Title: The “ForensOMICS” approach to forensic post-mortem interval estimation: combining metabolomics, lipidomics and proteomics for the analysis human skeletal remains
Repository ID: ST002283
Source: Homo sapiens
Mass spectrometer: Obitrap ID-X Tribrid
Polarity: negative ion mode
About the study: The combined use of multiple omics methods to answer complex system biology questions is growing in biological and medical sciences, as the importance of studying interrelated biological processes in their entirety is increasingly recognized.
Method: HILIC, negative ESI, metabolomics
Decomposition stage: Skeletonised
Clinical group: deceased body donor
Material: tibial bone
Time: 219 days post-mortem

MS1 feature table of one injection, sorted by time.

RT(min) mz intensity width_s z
5.29 1023.703 3.4e5 6 1
5.30 1077.662 2.1e5 6 1
5.30 1013.674 2.0e5 7 1
5.30 1132.736 1.7e5 6 1
5.30 1081.668 5.7e5 7 1
5.30 803.587 3.2e5 8 -
5.30 1091.696 3.2e5 7 1
5.30 719.532 2.4e5 7 1
5.30 1108.686 1.8e5 7 1
5.36 611.397 2.3e5 6 1
5.36 804.587 1.9e5 12 -
5.38 621.434 3.2e5 6 1
5.41 765.572 2.1e6 7 1
5.41 783.559 1.2e6 8 -
5.41 808.577 9.7e5 8 -
5.41 755.543 9.3e5 7 1
5.41 879.548 7.5e5 7 1
5.41 907.568 5.0e5 8 -
5.41 833.559 2.9e5 7 -
5.43 859.574 6.8e5 8 1
5.43 830.598 3.6e5 8 1
5.44 791.587 5.7e6 8 1
5.44 781.559 2.6e6 8 1
5.44 905.564 1.9e6 9 1
5.44 809.581 4.5e5 8 1
5.44 784.560 4.3e5 8 1
5.44 745.581 1.8e5 8 -
5.49 1129.668 2.0e5 6 1
5.49 518.383 1.7e5 6 1
5.50 561.453 2.6e5 6 1
5.51 628.495 2.8e5 6 1
5.56 817.603 4.5e5 6 1
5.56 639.529 4.0e5 6 1
5.56 807.574 2.3e5 6 -
5.56 931.579 1.8e5 8 1
5.61 721.500 2.3e5 7 1
5.61 1095.681 2.1e5 6 1
5.65 568.456 4.6e5 6 1
5.66 585.446 1.7e5 6 1
5.67 558.427 2.6e5 6 1
